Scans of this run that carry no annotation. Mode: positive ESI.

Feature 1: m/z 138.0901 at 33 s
91.0574 = 5
106.0255 = 5
114.0387 = 4
115.9655 = 3
121.0638 = 100
122.0679 = 8
126.0457 = 7
127.0334 = 4
138.0930 = 18

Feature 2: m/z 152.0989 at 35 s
89.0593 = 100
90.0612 = 9
107.0675 = 5
128.0176 = 5
133.0099 = 4
133.0855 = 25
135.1049 = 6
136.0444 = 4
140.0385 = 4
152.0978 = 16

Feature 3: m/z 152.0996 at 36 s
89.0595 = 100
90.0647 = 14
92.0545 = 4
107.0713 = 16
108.0737 = 3
133.0931 = 5
146.0312 = 4
152.0983 = 10

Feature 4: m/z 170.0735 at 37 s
78.0257 = 26
86.0631 = 21
89.0596 = 17
113.0352 = 100
115.0086 = 22
124.0843 = 19
130.0059 = 23
148.0617 = 25
155.9774 = 27
164.9842 = 23

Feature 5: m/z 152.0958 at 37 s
89.0583 = 100
90.0608 = 20
107.0660 = 5
110.0387 = 6
123.0218 = 5
128.0161 = 4
129.9752 = 6
133.0828 = 7
140.0432 = 6
152.0988 = 22

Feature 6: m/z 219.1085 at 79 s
90.0546 = 37
124.0723 = 35
183.0209 = 21
184.0950 = 19
191.9658 = 18
194.9940 = 17
202.1063 = 29
217.1065 = 100
219.1104 = 59

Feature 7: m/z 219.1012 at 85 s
90.0552 = 11
148.0685 = 14
149.0087 = 9
161.0106 = 12
176.9473 = 10
179.0723 = 11
191.0496 = 9
194.1199 = 9
202.1029 = 10
217.1023 = 100

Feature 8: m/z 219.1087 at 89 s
95.0838 = 15
163.9822 = 19
177.0083 = 26
194.9463 = 9
217.1038 = 100
219.1082 = 68

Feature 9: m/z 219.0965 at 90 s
148.0311 = 10
172.0293 = 14
176.9895 = 7
193.0463 = 7
194.9917 = 8
195.9459 = 11
200.9503 = 8
203.0189 = 6
212.9565 = 15
217.1041 = 100

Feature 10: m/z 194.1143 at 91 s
89.0573 = 92
133.0845 = 100
134.9462 = 18
135.0442 = 14
151.0938 = 15
153.9540 = 12
170.9715 = 13
177.1113 = 23
184.0755 = 14
194.1162 = 45

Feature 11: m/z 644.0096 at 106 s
214.0184 = 8
271.0017 = 7
296.1497 = 9
434.9926 = 7
460.9035 = 9
481.0197 = 7
563.1601 = 7
610.7925 = 7
640.9998 = 12
644.0091 = 100

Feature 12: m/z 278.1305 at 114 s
116.0652 = 9
152.9240 = 11
194.9009 = 9
221.1150 = 11
231.0791 = 14
254.0677 = 10
259.1175 = 100
260.1080 = 11
261.1187 = 9
278.1309 = 29

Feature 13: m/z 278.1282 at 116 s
191.0884 = 14
209.0307 = 14
214.9171 = 13
231.0727 = 15
234.1927 = 15
259.1176 = 100
260.1161 = 49
267.8882 = 22
273.9819 = 13
278.1278 = 41

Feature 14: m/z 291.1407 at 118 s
135.0959 = 10
176.0005 = 11
176.9361 = 10
190.9818 = 11
225.1054 = 12
230.0403 = 9
273.0990 = 10
274.0740 = 11
289.1825 = 15
291.1404 = 100

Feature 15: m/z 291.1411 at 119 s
101.0575 = 6
139.8884 = 6
193.1158 = 8
204.1436 = 7
225.9938 = 9
231.9788 = 9
255.9613 = 11
289.1719 = 8
289.2182 = 8
291.1408 = 100

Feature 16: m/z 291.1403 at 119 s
201.0822 = 6
216.9991 = 6
223.0736 = 7
240.1436 = 8
264.0714 = 6
266.1512 = 7
273.0881 = 19
289.0850 = 9
289.1734 = 28
291.1392 = 100

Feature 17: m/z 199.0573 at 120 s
107.0455 = 4
137.0255 = 7
156.9673 = 9
157.9879 = 5
158.9724 = 7
176.0110 = 8
176.9746 = 20
179.9880 = 5
183.0818 = 6
199.0556 = 100

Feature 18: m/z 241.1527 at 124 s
89.0578 = 100
90.0627 = 37
133.0850 = 72
134.0872 = 82
151.0934 = 17
177.1101 = 10
178.1144 = 35
196.1246 = 17
239.1464 = 15
241.1534 = 26

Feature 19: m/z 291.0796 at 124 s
156.9069 = 6
167.1058 = 6
173.9069 = 9
176.9797 = 5
191.9917 = 6
231.0827 = 9
233.0610 = 7
289.0886 = 75
289.3044 = 5
291.0791 = 100

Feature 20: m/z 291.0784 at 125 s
130.0604 = 11
159.0277 = 11
160.9844 = 13
163.0240 = 11
203.0558 = 10
207.0517 = 20
249.0408 = 13
289.0475 = 10
289.0901 = 100
291.0790 = 56

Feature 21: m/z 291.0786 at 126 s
97.0521 = 4
177.0429 = 9
221.0657 = 9
231.0873 = 7
241.0019 = 4
243.1342 = 6
251.0822 = 6
271.0230 = 5
274.0585 = 4
289.0887 = 100

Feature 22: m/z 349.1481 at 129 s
133.1000 = 9
137.0801 = 11
149.0808 = 7
248.1029 = 7
275.1069 = 10
276.9300 = 10
311.1536 = 7
314.9502 = 7
326.3410 = 8
349.1461 = 100

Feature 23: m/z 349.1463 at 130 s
101.0606 = 9
198.9524 = 12
202.0341 = 14
203.2398 = 10
204.0820 = 13
237.0151 = 12
275.1157 = 28
343.0736 = 15
347.1956 = 10
349.1457 = 100

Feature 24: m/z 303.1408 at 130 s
107.0477 = 8
134.0897 = 9
145.0165 = 7
160.0511 = 8
173.9368 = 8
230.0822 = 10
275.9275 = 10
283.0692 = 17
301.0753 = 8
303.1380 = 100

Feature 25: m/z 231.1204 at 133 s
76.9280 = 9
85.0264 = 7
157.0574 = 8
158.0528 = 5
171.0423 = 13
175.0133 = 7
185.1698 = 11
204.0204 = 9
207.9472 = 6
231.1192 = 100

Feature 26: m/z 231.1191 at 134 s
111.1197 = 11
185.0926 = 7
185.1500 = 6
213.0313 = 8
214.9162 = 5
231.1194 = 100

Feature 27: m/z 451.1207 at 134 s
256.8369 = 8
330.4007 = 7
333.0391 = 7
353.1076 = 8
377.1318 = 8
433.1665 = 7
435.2042 = 9
449.1362 = 16
449.1867 = 8
451.1209 = 100

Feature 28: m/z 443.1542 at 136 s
110.9974 = 10
124.0408 = 16
159.1121 = 10
189.0376 = 11
306.1869 = 9
337.0461 = 12
349.1366 = 10
349.1779 = 60
366.1469 = 11
443.1528 = 100

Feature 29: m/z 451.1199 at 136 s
133.0960 = 8
143.9511 = 10
193.0765 = 7
217.0947 = 8
306.0990 = 7
331.1737 = 13
348.1788 = 7
351.1185 = 7
449.1446 = 15
451.1218 = 100

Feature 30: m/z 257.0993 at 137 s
86.1033 = 5
126.0915 = 8
133.0962 = 6
140.0697 = 5
159.0173 = 7
187.0010 = 6
191.0541 = 7
222.9118 = 5
240.1472 = 8
257.0994 = 100

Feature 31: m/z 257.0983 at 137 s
111.0429 = 6
135.1131 = 5
143.9816 = 6
171.0115 = 5
172.1117 = 9
197.0830 = 8
217.0401 = 5
235.0464 = 6
236.9465 = 8
257.0976 = 100

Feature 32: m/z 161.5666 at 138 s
100.9887 = 25
104.0295 = 12
113.0374 = 33
126.0432 = 75
129.0713 = 16
135.0493 = 23
139.0512 = 100
142.9947 = 15
145.0144 = 29
148.0558 = 57

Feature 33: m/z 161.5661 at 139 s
117.0371 = 13
126.0416 = 65
131.0748 = 10
133.0753 = 8
135.0474 = 9
139.0504 = 100
143.0671 = 8
143.9539 = 8
145.0197 = 14
148.0562 = 47

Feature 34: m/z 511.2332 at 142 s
239.1015 = 10
243.1248 = 14
317.1137 = 11
349.1824 = 22
380.7367 = 10
466.8915 = 11
490.2738 = 10
493.2234 = 15
509.1664 = 100
511.2367 = 94

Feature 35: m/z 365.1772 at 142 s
169.0988 = 3
186.0564 = 2
300.0890 = 2
312.0833 = 2
335.0378 = 2
340.2305 = 3
347.1675 = 32
348.1639 = 2
363.1595 = 19
365.1780 = 100

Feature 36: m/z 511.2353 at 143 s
239.1283 = 4
265.1017 = 5
279.1245 = 5
349.1765 = 12
371.2139 = 4
435.8402 = 5
489.1248 = 4
509.1639 = 100
509.2758 = 5
511.2351 = 68

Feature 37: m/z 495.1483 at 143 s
133.0854 = 6
231.0483 = 4
252.0588 = 6
375.1995 = 11
385.1795 = 4
405.2388 = 5
415.1986 = 5
415.4343 = 6
493.1625 = 6
495.1459 = 100

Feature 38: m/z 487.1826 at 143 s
133.0899 = 23
151.0713 = 11
208.1029 = 12
361.1485 = 13
393.2103 = 100
409.1735 = 13
422.2560 = 11
423.2183 = 49
424.2218 = 17
487.1850 = 80

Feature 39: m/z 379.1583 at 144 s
174.0776 = 28
180.1875 = 33
249.1527 = 29
287.1213 = 27
288.1011 = 32
293.0300 = 29
361.1492 = 100
362.1488 = 39
377.1365 = 93
377.1737 = 38

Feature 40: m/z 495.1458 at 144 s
79.0519 = 3
239.0851 = 3
248.0963 = 3
287.1545 = 3
345.0893 = 3
375.1960 = 23
388.0344 = 3
395.2250 = 3
448.1711 = 3
495.1461 = 100

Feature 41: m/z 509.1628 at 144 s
90.9742 = 5
99.0851 = 4
201.0567 = 6
239.0811 = 4
273.9511 = 4
327.2051 = 6
375.0863 = 4
429.1607 = 3
491.2356 = 3
509.1609 = 100

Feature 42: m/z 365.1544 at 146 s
319.1374 = 4
363.1623 = 91
365.1562 = 100

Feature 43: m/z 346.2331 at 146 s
89.0591 = 40
133.0851 = 43
134.0882 = 4
177.1112 = 19
221.1366 = 5
239.1468 = 4
327.2006 = 100
328.2045 = 31
329.2079 = 6
344.2285 = 6

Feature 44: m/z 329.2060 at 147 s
89.0590 = 79
90.0627 = 6
133.0850 = 100
134.0883 = 10
177.1114 = 37
178.1147 = 5
221.1369 = 9
239.1485 = 7
283.1747 = 7
327.2006 = 88

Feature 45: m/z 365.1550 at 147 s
305.1568 = 11
363.1618 = 100
365.1567 = 30

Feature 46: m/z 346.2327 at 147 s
89.0591 = 43
133.0852 = 41
134.0881 = 4
177.1108 = 18
221.1369 = 5
283.1751 = 5
327.2007 = 100
328.2045 = 30
329.2064 = 4
344.2278 = 5

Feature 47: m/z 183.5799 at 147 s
113.9590 = 8
126.0421 = 9
131.9742 = 9
139.0508 = 30
143.0022 = 6
159.9671 = 14
161.0640 = 100
162.0690 = 6
163.0258 = 14
181.0408 = 8

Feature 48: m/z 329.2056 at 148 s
89.0590 = 84
90.0626 = 6
133.0852 = 100
134.0887 = 9
177.1112 = 37
178.1153 = 6
221.1374 = 8
239.1478 = 7
283.1736 = 9
327.2005 = 92

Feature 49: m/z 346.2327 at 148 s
89.0591 = 42
133.0851 = 44
134.0883 = 5
177.1116 = 17
221.1365 = 4
327.2007 = 100
328.2037 = 27
329.2030 = 4
344.2268 = 5

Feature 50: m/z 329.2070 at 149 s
89.0589 = 100
90.0621 = 8
133.0852 = 85
134.0887 = 8
177.1112 = 40
178.1141 = 7
221.1385 = 11
239.1483 = 7
283.1720 = 8
327.2009 = 95

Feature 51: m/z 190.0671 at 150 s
127.0473 = 9
139.0515 = 12
146.0583 = 9
148.0567 = 10
161.0642 = 30
166.0209 = 6
166.9777 = 12
170.0713 = 6
177.0455 = 6
190.0661 = 100

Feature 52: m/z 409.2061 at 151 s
99.9830 = 4
150.0650 = 5
233.9926 = 4
296.8282 = 4
364.1288 = 3
391.1269 = 3
391.1912 = 42
392.1927 = 5
407.1946 = 13
409.2044 = 100

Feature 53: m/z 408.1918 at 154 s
245.0646 = 13
269.0719 = 11
269.1233 = 10
319.1487 = 9
331.2274 = 8
341.2319 = 10
376.2607 = 8
398.4413 = 8
406.2086 = 8
408.1908 = 100

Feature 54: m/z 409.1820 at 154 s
363.1590 = 2
407.1894 = 57
409.1838 = 100

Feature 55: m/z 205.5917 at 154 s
126.0450 = 7
139.0503 = 12
145.0161 = 10
148.0553 = 12
159.0427 = 9
161.0645 = 95
162.0657 = 8
163.0262 = 31
181.0349 = 10
183.0781 = 100

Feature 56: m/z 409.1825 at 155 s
349.1825 = 12
407.1883 = 100
409.1835 = 39

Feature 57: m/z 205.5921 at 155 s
139.0522 = 28
145.0151 = 11
161.0645 = 100
163.0254 = 23
164.0348 = 6
174.0755 = 8
181.0416 = 9
183.0784 = 80
184.0723 = 7
189.0432 = 9

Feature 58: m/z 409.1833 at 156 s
349.1827 = 10
407.1883 = 100
409.1860 = 10

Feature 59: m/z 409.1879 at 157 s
349.1830 = 11
407.1883 = 100
409.1898 = 7

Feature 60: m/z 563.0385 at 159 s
89.0579 = 8
156.0100 = 9
279.0573 = 5
293.0135 = 100
294.0106 = 9
295.0021 = 4
309.1991 = 6
311.0209 = 11
481.2538 = 18
549.2671 = 11

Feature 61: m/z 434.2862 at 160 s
89.0591 = 31
133.0851 = 36
177.1109 = 18
221.1374 = 7
265.1629 = 3
371.2274 = 3
415.2535 = 100
416.2568 = 25
417.2592 = 5
432.2804 = 32

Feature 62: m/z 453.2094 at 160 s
451.2143 = 52
453.2087 = 100

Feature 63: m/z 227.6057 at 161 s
126.0438 = 13
139.0523 = 19
145.0177 = 11
161.0642 = 39
163.0265 = 20
181.0369 = 13
183.0780 = 42
189.0421 = 26
205.0911 = 100
207.0538 = 56

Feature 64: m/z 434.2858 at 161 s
89.0590 = 28
133.0850 = 34
177.1113 = 20
221.1380 = 7
227.1038 = 4
371.2261 = 3
415.2533 = 100
416.2569 = 24
417.2589 = 6
432.2798 = 32

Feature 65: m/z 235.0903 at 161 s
89.0595 = 20
89.9411 = 10
130.0472 = 9
132.9585 = 10
147.0374 = 58
160.0443 = 19
161.0649 = 14
182.0591 = 35
205.0180 = 30
235.0893 = 100

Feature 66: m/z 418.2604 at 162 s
89.0593 = 90
90.0626 = 20
133.0850 = 100
134.0888 = 34
177.1111 = 43
178.1148 = 26
221.1373 = 8
372.2307 = 8
415.2538 = 12
416.2574 = 98

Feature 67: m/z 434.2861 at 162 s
89.0592 = 28
133.0853 = 37
177.1116 = 21
221.1377 = 7
227.1037 = 4
371.2271 = 4
415.2537 = 100
416.2570 = 25
417.2589 = 5
432.2803 = 32

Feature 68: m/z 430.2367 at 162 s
89.0591 = 38
103.0386 = 5
133.0853 = 38
177.1113 = 19
221.1374 = 6
327.2001 = 3
371.2278 = 3
415.2535 = 100
416.2569 = 11

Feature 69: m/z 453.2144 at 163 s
393.2081 = 12
451.2143 = 100
453.2125 = 9

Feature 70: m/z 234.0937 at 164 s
126.0447 = 5
145.0151 = 8
161.0625 = 11
183.0799 = 15
189.0402 = 10
191.0595 = 6
196.0809 = 12
205.0921 = 18
206.8465 = 5
234.0925 = 100

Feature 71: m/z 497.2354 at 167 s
495.2429 = 42
497.2372 = 100

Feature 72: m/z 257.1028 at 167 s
116.9620 = 17
147.0379 = 66
160.0473 = 41
182.0585 = 25
204.0704 = 20
205.0156 = 18
222.0240 = 12
235.0916 = 27
249.0377 = 24
257.1034 = 100

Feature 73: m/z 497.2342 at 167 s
437.2355 = 9
495.2407 = 100
497.2352 = 76

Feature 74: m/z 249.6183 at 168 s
145.0175 = 14
161.0644 = 30
163.0281 = 28
183.0763 = 21
189.0427 = 18
196.0856 = 12
205.0908 = 61
207.0542 = 29
227.1035 = 100
233.0684 = 29

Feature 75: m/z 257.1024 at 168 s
146.0371 = 12
147.0381 = 30
160.0424 = 12
160.9905 = 14
182.0612 = 30
204.0713 = 27
205.0140 = 17
235.0909 = 11
249.0398 = 21
257.1037 = 100

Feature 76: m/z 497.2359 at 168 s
437.2366 = 10
495.2411 = 100
497.2370 = 19

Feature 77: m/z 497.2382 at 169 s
437.2356 = 11
495.2409 = 100
497.2402 = 9

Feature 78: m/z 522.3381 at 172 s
89.0591 = 33
133.0851 = 38
177.1111 = 22
221.1374 = 7
265.1634 = 4
503.3058 = 100
504.3093 = 24
505.3117 = 6
520.3326 = 97
522.3384 = 5

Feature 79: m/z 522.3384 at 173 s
89.0591 = 39
133.0852 = 43
177.1111 = 22
221.1376 = 9
265.1631 = 4
503.3064 = 100
504.3096 = 24
505.3119 = 5
520.3331 = 95
522.3385 = 5

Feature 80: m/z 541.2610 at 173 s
481.2599 = 7
539.2668 = 100
541.2625 = 98

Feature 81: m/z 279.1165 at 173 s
138.0329 = 28
147.0378 = 100
148.0356 = 15
160.0458 = 19
179.0013 = 27
182.0566 = 15
204.0680 = 23
235.0900 = 35
249.0435 = 31
279.1163 = 94

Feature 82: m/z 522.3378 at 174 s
89.0590 = 50
133.0851 = 50
177.1111 = 22
221.1374 = 7
265.1629 = 4
503.3064 = 100
504.3096 = 22
505.3131 = 5
520.3326 = 88
522.3384 = 4

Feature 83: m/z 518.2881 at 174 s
87.0434 = 4
89.0590 = 37
103.0381 = 4
133.0852 = 42
177.1110 = 22
221.1368 = 8
265.1629 = 4
309.1907 = 3
503.3066 = 100
504.3098 = 16

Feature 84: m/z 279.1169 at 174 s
138.0305 = 25
146.0401 = 47
147.0383 = 58
160.0481 = 46
174.0734 = 21
182.0569 = 57
183.0777 = 53
204.0731 = 42
249.0326 = 24
279.1154 = 100

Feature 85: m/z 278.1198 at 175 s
139.0525 = 10
146.0398 = 11
161.0618 = 7
168.0536 = 16
181.0616 = 7
182.0580 = 7
203.0738 = 10
227.1034 = 18
249.0465 = 11
278.1198 = 100

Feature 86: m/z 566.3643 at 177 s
87.0432 = 3
89.0590 = 34
133.0850 = 33
177.1114 = 15
221.1382 = 4
547.3318 = 63
548.3354 = 15
549.3365 = 4
564.3585 = 100
566.3652 = 6

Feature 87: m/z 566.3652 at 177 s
89.0591 = 27
133.0851 = 30
177.1117 = 14
221.1373 = 5
265.1642 = 3
547.3326 = 66
548.3353 = 16
549.3386 = 4
564.3592 = 100
566.3646 = 6

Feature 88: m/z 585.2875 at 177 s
583.2917 = 30
585.2876 = 100

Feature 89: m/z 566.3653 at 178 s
89.0591 = 27
133.0851 = 30
177.1111 = 14
221.1374 = 4
265.1631 = 4
547.3325 = 68
548.3362 = 17
549.3378 = 4
564.3592 = 100
566.3653 = 6

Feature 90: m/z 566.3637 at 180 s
87.0431 = 3
89.0591 = 35
133.0849 = 38
177.1112 = 13
221.1363 = 5
547.3322 = 61
548.3375 = 15
549.3397 = 3
564.3580 = 100
566.3644 = 4

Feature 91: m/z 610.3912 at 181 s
89.0592 = 17
133.0851 = 21
177.1116 = 10
591.3589 = 46
592.3619 = 12
593.3641 = 3
608.3859 = 100
610.3905 = 7

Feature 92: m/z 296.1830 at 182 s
80.0546 = 21
89.0590 = 100
102.0678 = 24
124.0805 = 24
133.0854 = 73
134.0880 = 5
146.0936 = 10
155.0990 = 24
177.1132 = 41
221.1396 = 8

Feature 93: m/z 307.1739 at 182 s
89.0589 = 100
90.0633 = 17
133.0854 = 67
144.0773 = 68
166.0895 = 74
177.1117 = 65
188.1036 = 30
210.1147 = 18
263.1134 = 13
283.1779 = 27

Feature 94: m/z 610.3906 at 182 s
89.0592 = 24
133.0849 = 26
177.1109 = 12
591.3589 = 44
592.3618 = 12
593.3633 = 3
608.3857 = 100
610.3903 = 6

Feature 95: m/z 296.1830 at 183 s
80.0540 = 15
89.0592 = 100
102.0672 = 24
111.0703 = 8
124.0805 = 22
133.0853 = 95
146.0941 = 11
155.0993 = 27
177.1116 = 38
221.1361 = 13

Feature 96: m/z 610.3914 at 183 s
89.0592 = 23
133.0853 = 25
177.1113 = 10
221.1382 = 3
591.3589 = 47
592.3611 = 12
608.3853 = 100
610.3896 = 6

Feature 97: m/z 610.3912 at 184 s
89.0594 = 24
133.0851 = 28
177.1112 = 12
221.1390 = 3
591.3585 = 41
592.3623 = 11
593.3653 = 4
608.3859 = 100
610.3922 = 6

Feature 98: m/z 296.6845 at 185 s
80.0538 = 41
89.0593 = 95
102.0681 = 22
111.0736 = 16
124.0807 = 22
133.0844 = 100
146.0924 = 13
155.0969 = 27
177.1112 = 32
178.1141 = 11

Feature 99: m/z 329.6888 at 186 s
89.0592 = 100
133.0856 = 57
144.0768 = 63
166.0899 = 63
177.1117 = 26
188.1019 = 34
210.1168 = 8
221.1359 = 8
232.1318 = 10
283.1757 = 8

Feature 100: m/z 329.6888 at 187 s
89.0590 = 100
122.0621 = 8
133.0852 = 76
144.0771 = 81
166.0898 = 67
177.1105 = 27
188.1040 = 37
210.1142 = 13
221.1381 = 16
283.1738 = 8

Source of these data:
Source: Homo sapiens
Acquired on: maXis impact HD
Material: stool (fecal swab)
Method: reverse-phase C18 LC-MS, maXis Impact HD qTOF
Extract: 90% ethanol-water
Project: American Gut Phase 1 - Metabolomics
Repository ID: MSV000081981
